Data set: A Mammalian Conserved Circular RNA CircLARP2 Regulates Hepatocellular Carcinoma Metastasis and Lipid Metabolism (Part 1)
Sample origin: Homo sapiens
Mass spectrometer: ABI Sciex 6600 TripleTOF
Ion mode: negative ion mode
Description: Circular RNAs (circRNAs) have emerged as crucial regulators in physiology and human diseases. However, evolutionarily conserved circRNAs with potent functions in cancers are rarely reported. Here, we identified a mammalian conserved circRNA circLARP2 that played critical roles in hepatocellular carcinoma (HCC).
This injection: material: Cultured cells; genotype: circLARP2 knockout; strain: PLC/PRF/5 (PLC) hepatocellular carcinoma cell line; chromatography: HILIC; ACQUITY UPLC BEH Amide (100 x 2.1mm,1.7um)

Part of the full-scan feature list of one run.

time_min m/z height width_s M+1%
13.60 900.718 1.4e5 6 73
13.60 1028.546 1.3e5 7 -
13.60 1465.882 1.2e5 7 90
13.60 960.740 1.1e5 6 72
13.60 372.903 1.1e5 13 -
13.60 440.891 1.0e5 11 -
13.62 642.562 1.3e6 6 43
13.62 606.586 1.1e6 8 47
13.62 1397.894 3.7e5 8 82
13.62 786.605 3.1e5 10 45
13.64 720.579 3.8e5 8 47
13.64 850.598 3.3e5 16 63
13.64 892.684 2.4e5 11 -
13.64 1180.736 1.9e5 6 83
13.64 1010.672 1.6e5 4 -
13.64 766.572 1.4e5 6 60
13.64 1046.638 1.3e5 5 -
13.64 734.500 1.3e5 5 -
13.64 694.597 1.3e5 7 -
13.64 634.581 1.2e5 7 -
13.64 918.585 1.2e5 9 -
13.64 1165.772 1.1e5 11 83
13.66 998.756 1.1e6 7 70
13.66 692.623 9.5e5 13 47
13.66 1112.749 8.2e5 6 71
13.66 978.651 5.0e5 6 62
13.66 831.663 2.3e5 11 -
13.66 1034.731 2.1e5 6 -
13.66 1024.646 1.5e5 6 45
13.66 836.618 1.5e5 7 72
13.66 809.629 1.5e5 11 -
13.66 1554.272 1.3e5 5 78
13.66 1351.886 1.2e5 7 46
13.66 816.653 1.0e5 11 -
13.67 806.612 1.0e6 9 57
13.67 704.623 9.9e5 9 50
13.67 942.690 6.7e5 7 60
13.67 864.674 5.2e5 7 58
13.67 956.660 5.0e5 9 57
13.67 636.596 3.9e5 7 -
13.67 1235.841 2.9e5 6 82
13.67 891.685 2.6e5 15 -
13.67 881.688 1.7e5 6 -
13.67 646.617 1.2e5 13 55
13.67 658.618 1.2e5 7 -
13.67 900.634 1.2e5 4 -
13.67 1189.836 1.1e5 6 -
13.67 721.614 1.0e5 5 -
13.69 682.600 4.7e5 9 52
13.69 1177.834 2.1e5 6 56
13.69 1730.341 1.7e5 4 113
13.71 1223.839 5.0e5 6 58
13.71 1170.689 4.8e5 5 63
13.71 1076.705 4.4e5 5 70
13.71 1222.707 3.0e5 6 69
13.71 1108.714 2.5e5 5 61
13.71 668.622 2.5e5 5 37
13.71 1050.664 1.7e5 7 61
13.71 714.629 1.7e5 8 58
13.71 1238.674 1.6e5 5 -
13.71 1216.692 1.5e5 5 -
13.71 1132.724 1.5e5 5 90
13.71 1144.692 1.4e5 4 -
13.71 1191.787 1.4e5 18 97
13.71 379.270 1.1e5 53 -
13.71 904.661 1.0e5 5 -
13.73 953.698 1.1e6 6 56
13.73 1040.726 9.3e5 6 66
13.73 231.932 8.6e5 55 -
13.73 1035.735 7.9e5 6 61
13.73 982.677 7.9e5 8 61
13.73 1102.702 7.8e5 6 76
13.73 862.658 7.7e5 8 53
13.73 1148.704 7.0e5 6 68
13.73 293.177 3.2e5 17 -
13.73 759.609 3.1e5 20 -
13.73 1062.772 1.9e5 5 57
13.73 787.673 1.8e5 6 50
13.73 1117.662 1.7e5 5 63
13.73 625.544 1.6e5 5 -
13.73 1070.711 1.6e5 4 -
13.73 1022.690 1.3e5 4 -
13.75 825.689 1.1e6 7 62
13.75 632.601 8.4e5 6 -
13.75 854.669 5.2e5 9 55
13.75 964.705 2.1e5 13 -
13.75 1757.365 1.9e5 4 -
13.75 732.593 1.9e5 7 43
13.75 884.681 1.6e5 9 -
13.75 1015.668 1.3e5 4 -
13.76 641.538 1.2e6 6 51
13.76 1194.815 5.3e5 7 78
13.78 872.640 4.1e5 25 -
13.78 667.555 2.6e5 12 56
13.80 1700.405 4.2e5 7 100
13.80 828.654 3.2e5 15 -
13.80 1597.306 2.1e5 7 124
13.80 1753.916 1.3e5 6 208
13.81 1456.234 7.1e5 5 80
13.81 1729.384 3.9e5 10 96
13.83 1182.813 8.6e5 7 65
13.83 852.668 2.9e5 15 -
13.83 1703.376 2.2e5 9 152
13.83 1236.844 1.5e5 9 -
13.83 799.251 1.4e5 5 -
13.85 859.215 9.5e5 10 -
13.85 1674.890 5.8e5 6 67
13.85 874.637 3.0e5 8 -
13.85 858.668 2.3e5 8 -
13.85 938.688 2.2e5 12 89
13.85 1692.381 1.4e5 7 -
13.85 215.051 1.2e5 8 -
13.85 728.602 1.1e5 11 -
13.87 1482.246 3.8e5 7 71
13.87 693.569 1.5e5 9 68
13.88 1666.366 2.0e5 7 -
13.88 1509.264 1.7e5 7 -
13.90 876.686 6.6e5 16 55
13.90 973.676 4.8e5 11 55
13.90 943.658 4.3e5 12 89
13.90 1004.620 2.4e5 13 73
13.90 808.625 1.5e5 7 61
13.90 824.622 1.2e5 6 -
13.92 872.685 1.2e6 9 51
13.92 851.665 7.1e5 16 -
13.92 728.644 5.7e5 8 42
13.92 873.642 1.8e5 22 -
13.92 833.616 1.1e5 48 -
13.93 827.685 2.9e5 10 -
13.93 1011.642 2.3e5 8 70
13.93 834.660 1.9e5 12 -
13.93 634.616 1.6e5 6 -
13.93 1072.604 1.2e5 6 95
13.93 912.668 1.1e5 9 -
13.95 1194.815 8.9e5 7 72
13.95 917.653 6.5e5 11 53
13.95 1057.641 6.3e5 8 56
13.95 1148.807 1.6e5 5 60
13.97 1063.657 8.2e5 8 62
13.97 1125.627 3.7e5 8 61
13.97 985.641 3.2e5 6 -
13.97 785.627 3.0e5 8 32
13.97 832.611 2.4e5 79 -
13.97 1193.617 1.6e5 5 54
13.97 983.680 1.5e5 6 -
13.97 1262.802 1.5e5 5 106
13.97 1053.628 1.3e5 8 -
13.97 852.615 1.2e5 4 -
13.97 230.956 1.1e5 7 -
13.97 644.578 1.1e5 5 -
13.99 654.607 1.0e6 6 49
13.99 1131.645 3.3e5 7 59
13.99 624.596 2.5e5 5 -
13.99 790.600 1.8e5 62 -
13.99 954.702 1.7e5 7 -
13.99 608.600 1.5e5 6 -
13.99 987.642 1.3e5 6 -
13.99 1079.631 1.3e5 6 92
13.99 1086.731 1.1e5 7 -
13.99 778.615 1.1e5 5 -
13.99 716.528 1.0e5 8 -
14.01 248.961 7.5e5 11 -
14.01 316.949 4.9e5 10 -
14.01 910.695 1.5e5 9 -
14.01 446.908 1.4e5 9 -
14.01 925.671 1.3e5 7 -
14.01 1199.632 1.2e5 5 -
14.01 1057.748 1.1e5 7 83
14.02 242.944 8.7e5 13 -
14.02 310.932 5.5e5 12 -
14.02 844.690 5.0e5 6 -
14.02 894.624 3.9e5 9 55
14.02 384.937 2.2e5 8 -
14.02 1575.306 1.9e5 5 80
14.02 788.547 1.6e5 15 -
14.02 781.508 1.3e5 4 -
14.02 514.894 1.3e5 9 -
14.02 1002.754 1.2e5 6 -
14.02 452.925 1.1e5 6 -
14.04 791.540 5.4e5 7 56
14.04 771.645 5.0e5 7 59
14.04 1507.319 4.5e5 8 106
14.04 984.747 4.1e5 8 56
14.04 304.915 4.1e5 11 -
14.04 378.920 3.5e5 10 -
14.04 822.581 1.7e5 6 -
14.04 952.746 1.7e5 9 -
14.04 734.633 1.6e5 17 -
14.04 1046.777 1.5e5 6 87
14.04 802.562 1.4e5 14 -
14.04 798.689 1.2e5 6 -
14.04 1348.158 1.0e5 4 -
14.04 940.803 1.0e5 4 -
14.04 440.890 1.0e5 8 -
14.06 736.649 1.1e6 9 60
14.06 986.753 5.1e5 7 -
14.06 1100.747 3.3e5 6 -
14.06 1408.235 2.8e5 5 85
14.06 693.974 2.7e5 6 -
14.06 722.633 1.7e5 7 -
